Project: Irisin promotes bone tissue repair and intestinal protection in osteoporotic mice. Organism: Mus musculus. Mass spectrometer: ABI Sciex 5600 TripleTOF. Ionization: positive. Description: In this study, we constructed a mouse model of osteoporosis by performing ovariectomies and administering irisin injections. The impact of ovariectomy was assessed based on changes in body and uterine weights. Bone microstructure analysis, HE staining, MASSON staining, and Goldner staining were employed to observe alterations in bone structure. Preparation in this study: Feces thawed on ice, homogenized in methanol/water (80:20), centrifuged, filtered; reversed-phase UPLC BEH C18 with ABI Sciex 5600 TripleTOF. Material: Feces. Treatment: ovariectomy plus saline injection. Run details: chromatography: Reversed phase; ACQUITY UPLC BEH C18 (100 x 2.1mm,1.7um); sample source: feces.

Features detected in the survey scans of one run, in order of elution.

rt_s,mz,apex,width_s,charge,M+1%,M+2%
201,484.3021,2.3e6,13,1,28,-
201,489.3070,2.0e6,5,1,23,-
201,188.1281,1.7e6,12,-,-,-
201,651.3026,1.3e6,7,1,36,-
201,201.1121,7.1e5,10,-,-,-
201,241.1299,6.4e5,3,-,-,-
202,575.3640,1.0e6,7,1,30,-
202,280.1910,7.7e5,5,-,-,-
202,192.1747,7.2e5,7,-,-,-
202,262.6613,6.6e5,7,-,-,-
203,109.1014,4.0e6,65,1,11,-
203,415.2227,3.4e6,4,1,25,-
203,592.3903,2.2e6,8,1,29,-
203,597.3454,1.8e6,8,1,31,-
204,335.1856,1.2e6,4,-,-,-
204,471.2819,9.6e5,4,-,-,-
204,225.1486,8.3e5,10,-,-,-
204,268.1294,6.0e5,8,-,-,-
204,194.0812,4.2e6,4,1,11,-
204,324.2170,2.7e6,4,1,21,-
204,217.1073,2.5e6,6,-,-,-
204,110.5219,1.8e6,11,-,-,-
204,219.1381,1.5e6,6,-,-,-
204,309.1656,1.2e6,5,-,-,-
204,137.0960,1.2e6,29,-,-,-
204,178.0862,8.1e5,6,-,-,-
204,334.1552,6.2e5,4,-,-,-
205,174.1853,2.6e6,4,-,-,-
205,193.1224,1.9e6,7,-,-,-
205,349.2585,1.5e6,18,-,-,-
205,165.1274,1.3e6,6,-,-,-
205,147.1167,1.1e6,6,-,-,-
205,317.2114,1.0e6,6,-,-,-
205,337.1760,8.7e5,5,-,-,-
205,527.3330,8.2e5,6,-,-,-
205,426.0635,7.0e5,8,-,-,-
205,339.1918,6.6e5,6,-,-,-
205,175.0753,6.1e5,6,-,-,-
206,211.1329,6.6e6,5,1,12,-
206,348.1444,3.4e6,6,1,20,-
206,247.1540,2.1e6,5,-,-,-
206,331.1177,1.1e6,8,-,-,-
206,273.0758,9.4e5,5,-,-,-
206,269.1364,5.9e5,6,-,-,-
206,295.0966,5.8e6,5,1,18,-
206,205.5491,3.8e6,7,2,22,-
206,243.0878,2.2e6,4,-,-,-
206,636.4165,2.1e6,6,1,34,-
206,641.3713,1.9e6,6,1,32,-
206,359.1967,1.8e6,5,1,27,-
206,467.2152,1.5e6,4,-,-,-
206,385.0369,1.1e6,5,-,-,-
206,619.3900,8.6e5,6,-,-,-
206,353.0995,8.1e5,6,-,-,-
206,334.2378,7.4e5,8,-,-,-
206,135.0440,6.1e5,21,-,-,-
207,234.1489,6.2e6,4,1,14,-
207,171.1016,4.5e6,5,1,9,-
207,130.0862,3.3e6,6,-,-,-
207,125.0961,2.9e6,10,-,-,-
207,279.0865,2.5e6,4,-,-,-
207,284.0581,2.3e6,5,-,-,-
207,155.0596,2.1e6,5,-,-,-
207,189.1121,1.8e6,5,-,-,-
207,247.1329,9.8e5,14,-,-,-
207,153.0910,8.3e5,44,-,-,-
207,328.1393,7.7e5,5,-,-,-
207,214.1695,7.2e5,4,-,-,-
208,271.0602,3.2e6,4,1,13,-
208,332.2118,1.4e6,5,2,34,-
208,300.1806,1.0e6,7,2,32,-
208,270.1854,7.5e5,4,-,-,-
209,680.4426,1.6e6,9,1,35,-
209,197.1172,1.2e6,24,-,-,-
209,685.3973,1.1e6,8,1,32,-
209,276.1443,6.0e5,4,-,-,-
211,148.0756,4.1e6,5,1,9,-
211,99.0140,1.3e6,12,-,-,-
211,233.1537,1.1e6,19,-,-,-
211,362.7380,1.0e6,7,-,-,-
211,245.1385,8.8e5,7,-,-,-
211,330.2638,7.6e5,7,-,-,-
211,331.2478,5.9e5,17,-,-,-
212,309.2061,4.7e6,16,1,22,-
212,163.1328,3.4e6,15,1,9,-
212,354.2249,1.8e6,7,2,31,-
212,724.4686,1.3e6,7,1,33,-
212,306.2638,1.3e6,4,-,-,-
212,97.0652,1.3e6,132,-,-,-
212,455.3117,1.3e6,7,1,32,-
212,284.1493,1.1e6,7,-,-,-
212,353.2476,1.0e6,4,-,-,-
212,185.1145,1.0e6,10,-,-,-
212,267.1590,9.9e5,6,-,-,-
212,107.0705,8.6e5,20,-,-,-
212,729.4240,8.3e5,7,1,39,-
212,373.1284,1.0e6,9,-,-,-
212,363.2382,9.5e5,10,-,-,-
212,212.6039,6.9e5,12,-,-,-
213,319.1651,4.3e6,10,-,-,-
213,228.1594,4.1e6,6,2,31,-
213,385.2119,2.5e6,4,1,24,-
213,346.2589,1.7e6,4,-,-,-
213,219.1541,1.7e6,6,2,28,-
214,265.1434,3.2e6,5,1,16,-
214,406.2953,2.6e6,4,1,25,-
214,415.3168,1.4e6,7,-,-,-
214,99.0138,1.3e6,4,-,-,-
214,384.7513,1.1e6,8,2,48,-
214,768.4949,1.0e6,6,-,-,-
214,393.2641,8.8e5,6,-,-,-
214,166.1226,8.5e5,7,-,-,-
214,773.4500,6.6e5,9,-,-,-
215,237.1848,3.8e6,5,1,20,-
215,299.0915,3.4e6,4,1,18,-
215,376.2379,2.0e6,5,2,40,-
215,292.2270,1.7e6,7,-,-,-
215,301.1184,5.8e5,7,-,-,-
215,443.2179,1.3e6,4,-,-,-
215,435.2853,1.1e6,14,1,30,-
215,221.2011,6.3e5,8,-,-,-
215,184.0732,6.1e5,10,-,-,-
215,333.1443,5.9e5,7,-,-,-
216,234.1489,6.5e6,5,1,11,-
216,496.3034,3.9e6,10,1,27,-
216,263.1278,3.0e6,6,1,16,-
216,216.1384,1.2e6,6,-,-,-
216,206.0811,1.2e6,7,-,-,-
216,406.7643,9.0e5,8,2,53,-
216,621.2915,8.6e5,8,-,-,-
216,241.1798,6.0e5,12,-,-,-
216,812.5211,5.9e5,7,-,-,-
217,150.0913,6.7e6,5,-,-,-
217,450.2965,3.7e6,7,1,23,-
217,196.0968,2.8e6,6,-,-,-
217,398.2515,1.6e6,7,2,34,-
217,168.1019,1.4e6,7,-,-,-
217,99.0139,1.3e6,4,-,-,-
217,415.2778,9.2e5,9,2,52,-
217,329.2116,7.1e5,5,-,-,-
217,127.0754,6.3e5,178,-,-,-
217,417.7554,5.9e5,5,-,-,-
218,110.5219,2.0e6,10,-,-,-
218,417.3322,1.9e6,6,1,24,-
218,439.3166,2.0e6,6,1,23,-
218,437.2897,1.1e6,5,2,32,-
218,247.0813,8.9e5,18,-,-,-
218,320.1688,8.2e5,9,-,-,-
218,299.1277,7.8e5,5,-,-,-
218,267.1204,6.1e5,4,-,-,-
218,183.1380,5.9e5,8,-,-,-
219,130.0651,2.7e6,6,-,-,-
219,206.1902,2.2e6,5,-,-,-
219,227.1277,2.1e6,6,-,-,-
219,209.1172,1.8e6,6,-,-,-
219,420.2637,1.4e6,5,2,40,-
219,191.1066,1.3e6,4,-,-,-
219,325.1756,1.1e6,4,-,-,-
219,428.7779,1.0e6,6,2,32,-
219,190.0498,9.1e5,10,-,-,-
219,379.1236,6.9e5,5,-,-,-
219,303.1341,5.9e5,4,-,-,-
220,182.1176,6.4e6,5,1,11,-
220,411.1914,2.5e6,4,1,22,-
220,251.1643,2.4e6,12,1,16,-
220,269.1748,1.1e6,9,-,-,-
220,183.1016,8.5e5,10,-,-,-
220,254.1539,8.4e5,4,-,-,-
220,141.0545,7.8e5,7,-,-,-
220,187.0601,6.3e5,18,-,-,-
220,321.1808,2.5e6,4,1,19,-
220,336.2534,2.4e6,4,1,23,-
220,347.2427,1.5e6,13,1,21,-
220,432.3322,1.1e6,4,-,-,-
220,459.3039,9.0e5,7,2,51,-
220,207.1591,8.0e5,7,-,-,-
220,238.1626,7.1e5,5,-,-,-
220,369.2257,6.7e5,15,-,-,-
220,283.1905,6.2e5,8,-,-,-
221,298.1805,8.7e5,4,-,-,-
221,442.2775,8.4e5,7,-,-,-
221,450.7908,6.6e5,9,-,-,-
222,261.1122,1.6e6,6,-,-,-
222,472.2445,1.3e6,6,1,21,-
222,352.2482,1.3e6,5,-,-,-
222,218.1904,6.7e5,7,-,-,-
223,315.1227,1.9e6,6,-,-,-
223,481.3164,6.5e5,4,2,48,-
223,98.9845,1.9e6,6,-,-,-
223,416.3371,1.8e6,6,-,-,-
223,143.0395,1.1e6,77,-,-,-
223,205.0600,8.1e5,6,-,-,-
223,127.0155,6.2e5,5,-,-,-
224,480.2776,4.4e6,6,1,31,-
224,267.1381,3.2e6,4,1,18,-
224,308.2218,2.9e6,4,1,20,-
224,498.2885,2.3e6,4,1,31,-
224,155.0468,1.6e6,6,-,-,-
224,421.3064,1.5e6,5,-,-,-
224,285.1486,1.3e6,4,-,-,-
224,543.3641,8.9e5,6,-,-,-
224,461.2987,6.6e5,5,-,-,-
224,503.3300,6.3e5,7,-,-,-
224,306.1259,6.0e5,5,-,-,-
225,327.2166,2.7e6,6,1,20,-
225,367.2095,1.7e6,8,-,-,-
225,516.2987,1.6e6,5,-,-,-
225,436.2694,1.3e6,8,-,-,-
225,202.1437,1.1e6,9,-,-,-
225,310.2375,7.3e5,9,-,-,-
226,253.1435,4.7e6,5,1,15,-
226,271.1540,1.8e6,5,-,-,-
226,389.1233,1.2e6,6,-,-,-
226,371.1125,7.2e5,6,-,-,-
226,255.0651,5.4e6,4,1,16,-
226,303.1704,1.2e6,8,-,-,-
226,239.1278,9.8e5,6,-,-,-
227,226.1073,8.6e5,7,-,-,-
227,312.1343,7.8e5,4,-,-,-
228,145.0352,2.7e6,113,-,-,-
228,262.1075,2.0e6,5,1,16,-
228,241.1434,1.6e6,8,-,-,-
228,387.1075,1.0e6,4,-,-,-
228,216.1019,6.5e5,4,-,-,-
229,342.1547,1.6e6,6,-,-,-
229,359.1809,9.4e5,7,-,-,-
229,222.1125,9.2e5,27,-,-,-
229,257.0808,5.8e6,4,1,14,-
229,157.1223,3.9e6,5,1,10,-
229,298.0736,1.2e6,6,-,-,-
229,563.3901,1.2e6,7,1,38,-
229,555.3275,9.3e5,7,1,41,-
230,139.1116,4.0e6,179,1,11,-
230,225.0150,1.7e6,5,-,-,-
230,162.0674,1.6e6,5,-,-,-
230,399.3218,1.3e6,8,1,20,-
230,320.2430,1.3e6,7,-,-,-
230,514.2830,1.2e6,4,1,31,-
230,152.0164,1.0e6,6,-,-,-
230,439.3569,1.0e6,7,-,-,-
230,292.2269,7.8e5,5,-,-,-
231,110.5218,2.3e6,12,-,-,-
231,185.1175,1.7e6,6,-,-,-
231,353.2322,1.0e6,7,-,-,-
231,203.1277,8.8e5,6,-,-,-
231,393.3110,1.8e6,6,1,26,-
231,253.1798,1.2e6,7,-,-,-
231,461.1811,6.8e5,4,-,-,-
231,306.2426,6.3e5,10,-,-,-
232,371.2582,5.7e6,7,1,27,-
232,389.2685,5.2e6,7,1,28,-
232,252.6353,8.5e5,7,-,-,-
232,232.0969,6.3e5,6,-,-,-
232,442.3159,6.3e5,6,-,-,-
233,313.1070,4.4e6,4,1,20,-
233,205.5491,1.8e6,4,-,-,-
233,210.1123,1.6e6,6,-,-,-
233,385.0369,9.5e5,4,-,-,-
233,331.1179,6.5e5,4,-,-,-
233,271.0965,5.9e5,4,-,-,-
234,381.3113,3.0e6,4,1,25,-
234,539.3325,2.5e6,7,1,32,-
234,257.1747,1.7e6,7,-,-,-
234,327.1915,1.0e6,7,-,-,-
234,347.1491,9.6e5,4,-,-,-
234,375.2277,7.5e5,4,-,-,-
234,442.2908,6.5e5,7,-,-,-
234,236.1281,7.4e5,5,-,-,-
235,417.2747,8.3e5,6,1,36,-
236,401.3372,5.6e6,4,1,23,-
236,393.2746,5.4e6,4,1,20,-
236,219.1744,5.3e6,17,1,12,-
236,110.5219,2.7e6,7,-,-,-
236,280.2270,1.2e6,4,-,-,-
236,437.3015,9.7e5,15,-,-,-
236,236.0553,9.1e5,5,-,-,-
237,407.2905,1.5e6,4,-,-,-
237,81.5211,5.6e6,91,-,-,-
237,494.3107,1.3e6,8,1,34,108
237,349.2008,9.5e5,8,-,-,-
237,496.2725,8.9e5,5,-,-,-
237,247.1330,8.0e5,7,-,-,-
237,193.0859,7.8e5,14,-,-,-
238,384.2854,1.9e6,10,1,24,-
238,397.3063,1.9e6,5,-,-,-
238,421.3063,1.1e6,7,-,-,-
239,417.3323,1.8e6,4,-,-,-
239,430.2259,6.5e5,14,-,-,-
240,242.1386,4.7e6,7,1,13,-
240,97.9917,2.2e6,93,-,-,-
240,419.2905,1.9e6,10,1,29,-
240,196.1332,1.7e6,7,-,-,-
240,448.3050,1.4e6,5,-,-,-
241,136.0756,1.1e6,9,-,-,-
241,334.2587,8.2e5,7,-,-,-
241,703.4007,8.0e5,7,-,-,-
241,215.1277,7.0e5,11,-,-,-
241,83.5363,6.4e5,89,-,-,-
241,158.0028,6.2e5,76,-,-,-
241,345.2175,6.0e5,3,-,-,-
242,190.0862,2.5e6,5,-,-,-
242,130.0651,1.0e6,7,-,-,-
242,423.2736,7.0e5,18,-,-,-
243,220.2060,5.0e6,4,1,16,-
243,82.5376,3.7e6,115,-,-,-
243,168.0654,6.4e5,9,-,-,-
243,341.2474,6.0e5,14,-,-,-
244,557.3433,6.2e6,6,1,27,7
244,432.2416,1.9e6,18,1,29,-
244,216.1593,1.7e6,8,-,-,-
244,254.1903,1.6e6,4,-,-,-
244,242.2112,8.4e5,4,-,-,-
244,173.0302,8.1e5,76,-,-,-
244,247.2405,7.4e5,4,-,-,-
244,305.2473,7.0e5,11,-,-,-
245,99.5314,3.9e6,116,-,-,-
245,167.0128,2.4e6,92,-,-,-
245,97.5147,2.1e6,59,-,-,-
245,327.2317,1.8e6,4,1,29,-
245,489.3208,1.5e6,4,1,29,-
245,471.3086,1.4e6,7,-,-,-
245,271.6487,1.2e6,4,2,26,-
245,453.2988,8.2e5,7,-,-,-
245,209.1171,8.1e5,12,-,-,-
245,442.2097,6.5e5,4,-,-,-
245,359.2695,6.5e5,7,-,-,-
245,135.1168,5.6e6,5,1,11,-
245,413.3048,4.3e6,6,1,27,-
245,141.9585,3.0e6,60,-,-,-
245,431.3154,2.7e6,7,1,30,-
245,177.1274,2.2e6,12,-,-,-
245,227.1277,1.2e6,7,-,-,-
245,308.0942,8.2e5,6,-,-,-
245,449.3258,7.9e5,7,-,-,-
245,151.0353,7.9e5,110,-,-,-
245,216.1958,7.3e5,5,-,-,-
245,125.0597,7.2e5,24,-,-,-
245,180.9898,6.7e5,57,-,-,-
246,306.2425,2.7e6,4,1,19,-
246,561.3741,1.1e6,6,-,-,-
246,191.1429,7.5e5,12,-,-,-
246,287.0475,6.1e5,7,-,-,-
247,359.2583,2.0e6,8,1,27,-
247,269.1171,1.7e6,5,1,22,-
248,523.3374,1.1e6,12,1,40,-
248,527.3324,7.7e5,8,-,-,-
248,418.2584,6.5e5,6,-,-,-
248,336.2534,6.2e5,6,-,-,-
248,276.1231,2.2e6,5,-,-,-
248,273.0756,1.5e6,5,-,-,-
248,273.2211,6.1e5,4,-,-,-
249,545.3797,3.8e6,6,1,37,-
249,110.5218,2.8e6,12,-,-,-
249,331.2477,1.3e6,10,-,-,-
249,334.2951,1.2e6,5,-,-,-
249,196.0968,8.0e5,7,-,-,-
250,363.2529,2.0e6,5,-,-,-
250,333.2059,9.8e5,7,-,-,-
250,99.0140,2.1e6,48,-,-,-
250,320.2947,1.9e6,5,-,-,-
250,464.2836,1.1e6,7,-,-,-
250,361.2374,6.2e5,7,-,-,-
251,498.2884,3.7e6,4,1,28,-
251,516.2989,2.3e6,5,1,30,-
251,480.2776,2.1e6,4,1,28,-
251,462.2672,1.3e6,4,-,-,-
251,244.2271,1.1e6,6,-,-,-
251,345.2173,1.0e6,4,-,-,-
252,311.2216,5.9e6,5,1,20,-
252,347.2426,5.6e6,4,1,19,-
252,399.3219,4.7e6,4,1,22,-
252,293.2109,4.4e6,12,1,19,-
252,329.2321,2.8e6,5,1,17,-
252,440.1942,1.5e6,6,2,51,-
252,401.1617,1.5e6,5,-,-,-
252,213.6116,1.1e6,5,-,-,-
252,199.1327,9.3e5,6,-,-,-
252,307.2629,7.6e5,5,-,-,-
252,533.3254,6.1e5,4,-,-,-
253,511.3373,3.5e6,6,1,33,-
253,169.0859,2.8e6,7,-,-,-
253,222.1194,1.5e6,6,-,-,-
253,287.1852,1.4e6,6,-,-,-
253,369.2249,1.2e6,5,-,-,-
253,269.1746,1.1e6,10,-,-,-
253,422.3112,8.2e5,7,-,-,-
253,515.3688,7.2e5,4,-,-,-
253,346.2585,6.9e5,9,-,-,-
253,221.1002,6.6e5,6,-,-,-
253,369.2635,6.1e5,10,-,-,-
253,229.1434,4.3e6,6,1,13,-
253,427.2668,2.3e6,6,1,17,-
253,207.0651,1.6e6,13,-,-,-
253,397.3066,1.5e6,6,-,-,-
253,152.9949,8.5e5,62,-,-,-
253,341.2073,8.3e5,6,-,-,-
253,171.9929,8.2e5,76,-,-,-
253,251.1255,8.0e5,4,-,-,-
253,242.6327,6.1e5,6,-,-,-
254,375.3215,9.1e5,7,-,-,-
